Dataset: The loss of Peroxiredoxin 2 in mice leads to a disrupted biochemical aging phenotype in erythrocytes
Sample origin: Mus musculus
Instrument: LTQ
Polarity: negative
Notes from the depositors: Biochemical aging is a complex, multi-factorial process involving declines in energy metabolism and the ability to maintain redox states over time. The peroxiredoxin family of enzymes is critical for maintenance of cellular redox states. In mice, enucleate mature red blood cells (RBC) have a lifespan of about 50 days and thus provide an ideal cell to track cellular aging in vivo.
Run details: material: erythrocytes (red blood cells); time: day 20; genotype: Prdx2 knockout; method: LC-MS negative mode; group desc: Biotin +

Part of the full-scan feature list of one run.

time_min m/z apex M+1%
0.69 658.2 1.3e4 -
0.69 405.8 1.3e4 -
0.69 499.5 1.3e4 -
0.69 546.6 1.2e4 -
0.69 583.5 1.2e4 -
0.69 161.0 3.5e5 4
0.69 179.1 4.0e4 -
0.69 360.5 3.7e4 24
0.69 549.9 3.5e4 35
0.69 173.1 3.3e4 -
0.69 468.6 2.9e4 -
0.69 498.1 2.4e4 -
0.69 189.1 2.3e4 -
0.69 632.4 2.2e4 -
0.69 533.4 2.2e4 -
0.69 570.7 2.1e4 -
0.69 122.2 1.9e4 -
0.69 638.4 1.8e4 61
0.69 554.5 1.8e4 -
0.69 663.0 1.8e4 -
0.69 582.7 1.8e4 -
0.69 507.5 1.8e4 -
0.69 598.3 1.8e4 -
0.69 586.4 1.7e4 -
0.69 494.1 1.7e4 -
0.69 577.9 1.7e4 -
0.69 574.7 1.6e4 -
0.69 685.4 1.6e4 -
0.69 518.8 1.6e4 -
0.69 607.6 1.5e4 -
0.69 604.2 1.5e4 51
0.69 548.1 1.5e4 -
0.69 649.2 1.4e4 -
0.69 589.0 1.4e4 -
0.69 527.3 1.4e4 -
0.69 742.0 1.4e4 -
0.69 538.5 1.4e4 -
0.69 667.5 1.4e4 -
0.69 675.7 1.3e4 -
0.69 743.3 1.3e4 -
0.69 739.9 1.3e4 -
0.69 674.6 1.2e4 -
0.69 671.4 1.2e4 -
0.69 735.6 1.2e4 -
0.69 756.8 1.2e4 -
0.70 107.0 1.3e5 -
0.70 469.7 4.8e4 -
0.70 494.7 2.5e4 -
0.70 426.0 2.4e4 -
0.70 618.1 2.3e4 -
0.70 475.0 2.2e4 -
0.70 183.2 2.2e4 -
0.70 513.2 2.2e4 -
0.70 562.8 2.1e4 -
0.70 555.6 1.9e4 -
0.70 591.5 1.9e4 -
0.70 569.5 1.8e4 -
0.70 475.8 1.8e4 -
0.70 313.8 1.7e4 -
0.70 532.4 1.7e4 -
0.70 637.6 1.7e4 -
0.70 593.7 1.7e4 -
0.70 312.2 1.7e4 -
0.70 471.7 1.6e4 -
0.70 628.4 1.6e4 -
0.70 668.2 1.6e4 -
0.70 616.0 1.5e4 -
0.70 692.0 1.5e4 -
0.70 657.2 1.5e4 -
0.70 576.5 1.4e4 -
0.70 768.7 1.4e4 -
0.70 580.7 1.3e4 -
0.70 615.5 1.3e4 -
0.70 543.7 1.3e4 -
0.70 592.8 1.2e4 -
0.70 690.8 1.2e4 -
0.70 665.7 1.2e4 -
0.71 185.0 2.0e5 -
0.71 453.6 4.4e4 32
0.71 276.1 4.4e4 23
0.71 353.9 3.5e4 -
0.71 222.1 3.3e4 26
0.71 124.2 3.2e4 -
0.71 252.0 3.0e4 27
0.71 231.1 2.7e4 -
0.71 323.8 2.3e4 -
0.71 493.7 2.3e4 -
0.71 510.8 2.2e4 -
0.71 224.1 2.1e4 -
0.71 694.7 1.8e4 -
0.71 643.6 1.8e4 -
0.71 507.1 1.8e4 -
0.71 288.0 1.7e4 -
0.71 841.1 1.7e4 -
0.71 553.8 1.6e4 -
0.71 503.3 1.6e4 -
0.71 577.6 1.6e4 -
0.71 512.7 1.6e4 -
0.71 668.7 1.6e4 -
0.71 652.3 1.5e4 -
0.71 839.8 1.4e4 81
0.71 791.4 1.4e4 -
0.71 755.0 1.4e4 -
0.71 167.2 1.4e4 -
0.71 619.9 1.4e4 -
0.71 636.3 1.4e4 -
0.71 778.6 1.3e4 -
0.71 535.4 1.3e4 -
0.71 701.7 1.3e4 -
0.71 785.3 1.3e4 -
0.71 266.2 1.3e4 -
0.71 186.1 1.2e6 8
0.71 150.9 3.1e5 5
0.71 185.3 2.4e5 -
0.71 270.0 1.4e5 12
0.71 285.9 1.4e5 -
0.71 232.1 1.2e5 12
0.71 373.0 9.5e4 20
0.71 395.1 4.8e4 26
0.71 307.9 4.2e4 -
0.71 229.9 3.9e4 -
0.71 106.5 3.8e4 -
0.71 491.7 3.5e4 -
0.71 410.0 2.9e4 -
0.71 391.8 2.6e4 -
0.71 578.9 2.5e4 -
0.71 553.3 2.5e4 -
0.71 469.0 2.4e4 -
0.71 485.6 2.3e4 -
0.71 678.6 2.3e4 -
0.71 407.7 2.3e4 -
0.71 594.9 2.1e4 -
0.71 478.9 1.8e4 -
0.71 711.7 1.7e4 -
0.71 393.9 1.6e4 -
0.71 659.6 1.6e4 -
0.71 406.6 1.6e4 -
0.71 486.6 1.6e4 -
0.71 105.1 1.5e4 -
0.71 599.5 1.5e4 -
0.71 353.0 1.4e4 -
0.71 677.7 1.4e4 -
0.71 283.6 1.3e4 -
0.71 384.8 1.3e4 -
0.71 653.1 1.3e4 -
0.71 718.1 1.3e4 74
0.71 775.0 1.3e4 -
0.71 590.4 1.2e4 -
0.71 780.6 1.2e4 -
0.71 792.7 1.2e4 57
0.72 411.0 6.5e4 29
0.72 369.8 5.1e4 30
0.72 285.2 4.1e4 -
0.72 268.0 3.3e4 -
0.72 372.1 3.1e4 -
0.72 291.9 3.1e4 -
0.72 432.9 2.6e4 -
0.72 184.2 2.5e4 -
0.72 575.6 1.9e4 -
0.72 655.4 1.8e4 -
0.72 331.8 1.6e4 -
0.72 737.6 1.6e4 -
0.72 595.8 1.6e4 -
0.72 614.2 1.5e4 43
0.72 821.5 1.4e4 -
0.72 329.8 1.3e4 -
0.72 866.4 1.3e4 -
0.72 434.9 1.3e4 -
0.72 571.7 1.2e4 -
0.73 385.7 3.1e4 -
0.73 802.1 1.6e4 -
0.73 149.1 1.3e4 -
0.76 154.1 1.5e4 -
0.76 344.1 3.1e4 -
0.76 328.1 3.1e4 -
0.77 306.1 4.0e5 13
0.77 355.1 4.5e4 -
0.77 130.2 2.3e4 -
0.80 346.1 5.5e4 13
0.83 113.1 1.5e4 -
0.88 360.1 1.2e4 21
0.90 288.1 2.3e4 11
0.93 150.3 1.4e4 -
1.11 151.0 3.2e5 7
1.15 150.3 1.2e4 -
1.22 168.0 7.4e4 13
1.22 455.0 2.8e4 18
1.32 661.8 8.6e5 22
1.41 133.2 7.3e5 8
1.41 194.9 2.8e4 11
1.41 178.9 2.0e4 17
1.46 224.1 1.6e4 16
1.53 138.1 6.1e4 12
1.65 121.1 4.8e4 -
1.80 435.1 2.5e4 22
1.88 240.0 2.6e4 14
1.89 172.2 5.1e5 9
1.89 233.8 2.2e4 13
1.90 171.4 5.0e4 -
2.15 208.2 1.7e6 12
2.15 417.0 2.1e5 33
2.15 254.0 4.6e4 -
2.15 626.8 1.5e4 15
2.15 253.4 1.2e4 -
2.22 359.1 2.2e4 22
2.46 558.8 1.7e4 25
2.55 115.2 2.4e4 -
2.65 122.9 1.2e5 -
2.78 178.1 1.3e4 -
2.88 213.0 3.1e4 -
2.88 274.8 1.9e4 7
2.89 236.0 1.7e4 23
2.90 198.1 2.4e6 11
2.90 200.1 7.4e5 10
2.90 396.7 1.2e5 27
2.90 259.7 7.9e4 24
2.90 398.8 6.2e4 29
2.90 261.7 2.8e4 13
2.90 234.0 2.7e4 16
2.90 243.8 2.5e4 -
2.90 281.8 1.3e4 -
3.09 226.1 2.3e4 -
3.12 305.5 1.6e4 -
3.13 242.0 3.9e5 14
3.13 244.0 3.8e5 11
3.13 486.7 2.9e4 31
3.13 303.6 2.1e4 -
3.13 484.6 1.5e4 -
3.13 488.7 1.4e4 17
3.13 305.8 1.3e4 20
3.15 462.1 2.2e4 24
3.15 106.5 2.1e4 -
3.30 106.5 1.4e4 -
3.37 252.0 1.8e4 -
3.50 106.5 1.7e4 -
3.67 143.2 2.4e4 -
3.79 106.5 2.3e4 -
3.87 106.5 2.5e4 -
3.96 150.1 1.3e4 -
4.06 158.2 3.9e6 8
4.06 157.5 6.8e5 -
4.06 204.1 2.4e4 20
4.07 156.4 4.8e4 -
4.07 219.9 2.3e4 12
4.07 587.6 1.3e4 37
4.11 143.2 5.9e4 15
4.12 587.7 1.3e4 32
4.38 228.9 3.0e4 12
4.38 512.2 1.8e4 30
4.53 106.4 2.7e4 -
4.60 211.1 1.7e4 -
4.61 157.1 8.2e4 -
4.66 293.1 2.1e5 21
4.66 106.4 2.9e4 -
4.69 243.2 3.4e5 13
4.70 145.0 7.2e4 -
4.75 305.1 3.6e4 21
4.80 424.8 5.8e4 7
4.80 362.9 2.4e4 13
4.82 311.1 2.7e4 27
4.84 299.2 2.4e4 23
4.85 313.1 7.4e4 19
4.93 190.3 6.7e6 10
4.93 189.5 1.6e6 -
4.93 188.5 1.4e5 -
4.93 381.2 2.2e4 36
4.93 380.4 1.9e4 -
4.93 250.9 1.6e4 -
4.93 235.1 1.3e4 -
4.93 236.1 3.6e4 9
4.93 257.2 2.6e4 10
4.93 187.3 1.5e4 -
4.93 379.9 1.5e4 -
4.93 251.8 1.5e4 -
4.94 122.4 1.4e4 -
4.96 171.2 6.3e4 -
4.96 297.2 1.2e4 -
5.01 645.0 2.5e4 37
5.01 474.7 5.6e4 10
5.01 339.2 2.9e4 18
5.01 412.9 2.8e4 11
5.05 257.2 1.7e4 21
5.06 158.3 3.2e4 -
5.06 211.2 1.6e4 -
5.06 447.2 1.5e4 25
5.07 271.2 5.4e4 16
5.07 279.2 2.3e4 18
5.07 292.0 2.2e4 -
5.08 339.2 8.2e4 25
5.10 377.8 2.8e4 22
5.10 316.3 1.3e4 -
5.11 341.2 4.0e4 23
5.12 277.1 2.8e5 18
5.12 338.7 1.3e5 15
5.13 353.3 2.0e4 23
5.13 149.2 3.2e4 -
5.13 194.2 2.4e4 -
5.14 249.2 1.8e5 16
5.14 311.9 2.9e4 -
5.15 742.2 3.1e4 36
5.15 362.7 1.4e4 35
5.17 367.3 6.6e4 26
5.17 378.6 1.8e4 35
5.17 266.4 1.6e4 -
5.17 726.2 1.5e4 47
5.18 290.2 2.1e4 -
5.20 402.2 2.6e4 -
5.20 463.6 2.6e4 38
5.20 222.4 3.2e4 24
5.20 241.2 1.9e4 -
5.20 399.2 1.4e4 -
5.21 381.3 2.8e5 24
5.21 106.0 1.9e4 -
5.21 229.1 1.6e4 -
5.21 398.2 1.3e4 -
5.22 199.2 3.7e5 14
5.23 367.3 2.2e4 -
5.23 646.1 1.1e5 36
5.23 124.1 4.9e4 -
5.23 632.0 2.3e4 50
5.24 269.4 2.9e4 -
5.24 295.3 1.6e4 -
5.25 456.5 4.5e5 18
5.25 412.9 7.4e4 -
5.25 455.3 1.7e4 -
5.25 454.4 1.4e4 -
5.25 412.2 1.4e4 -
5.25 262.1 1.2e4 -
5.25 395.3 3.4e4 35
5.25 474.2 2.2e4 45
5.25 453.2 1.5e4 -
5.26 265.2 4.3e4 -
5.26 418.7 2.6e4 -
5.26 397.3 1.6e4 -
5.27 297.3 6.2e4 23
5.27 250.4 3.0e4 -
5.27 296.4 2.3e4 -
5.28 225.2 4.9e4 24
5.28 274.9 3.2e4 -
5.28 449.5 1.8e4 38
5.28 441.3 1.6e4 -
5.28 339.3 1.6e4 -
5.28 820.3 1.4e4 67
5.29 213.3 5.3e7 9
5.29 426.8 3.7e6 24
5.29 258.9 2.0e5 27
5.29 233.1 4.1e4 10
5.29 764.5 3.3e4 75
5.29 425.1 2.9e4 -
5.29 325.4 2.6e4 -
5.29 249.3 2.4e4 -
5.29 560.4 2.0e4 -
5.29 531.4 2.0e4 20
5.29 335.0 1.7e4 -
5.29 496.2 1.7e4 -
5.29 439.4 1.7e4 -
5.29 471.3 1.6e4 -
5.29 131.2 1.2e4 -
5.30 328.3 2.2e4 -
5.30 310.4 2.0e4 -
5.30 415.2 1.7e4 -
5.30 299.3 1.1e5 26
5.30 277.2 1.0e5 -
5.30 338.8 1.0e5 14
5.30 359.2 2.8e4 -
5.30 175.1 2.2e4 -
5.30 267.2 1.8e4 -
5.30 137.1 1.7e4 -
5.30 360.3 1.3e4 -
5.31 399.0 4.3e4 34
5.31 460.6 2.4e4 -
5.32 385.2 8.8e4 27
5.32 409.3 5.3e4 26
5.32 384.5 2.6e4 -
5.32 372.2 1.3e4 -
5.32 311.2 1.3e5 25
5.32 372.8 4.9e4 -
5.32 324.3 1.4e4 -
5.32 364.1 1.3e4 -
5.33 423.4 1.5e4 -
5.34 239.3 4.1e4 -
5.34 421.2 1.8e4 -
5.34 818.1 1.5e4 -
5.34 240.3 1.4e4 -
5.34 254.5 1.7e7 16
5.34 253.6 6.9e6 -
5.34 252.6 1.3e6 -
5.34 509.3 1.1e6 22
5.34 508.3 5.9e5 -
5.34 507.5 3.6e5 -
5.34 300.1 1.7e5 -
5.34 314.3 3.6e4 -
5.34 249.4 2.6e4 -
5.34 321.4 2.3e4 33
5.34 313.2 2.2e4 -
5.34 315.3 2.2e4 -
5.34 467.2 1.5e4 -
5.35 251.5 2.4e5 -
5.35 506.6 1.1e5 -
5.35 468.1 6.0e4 18
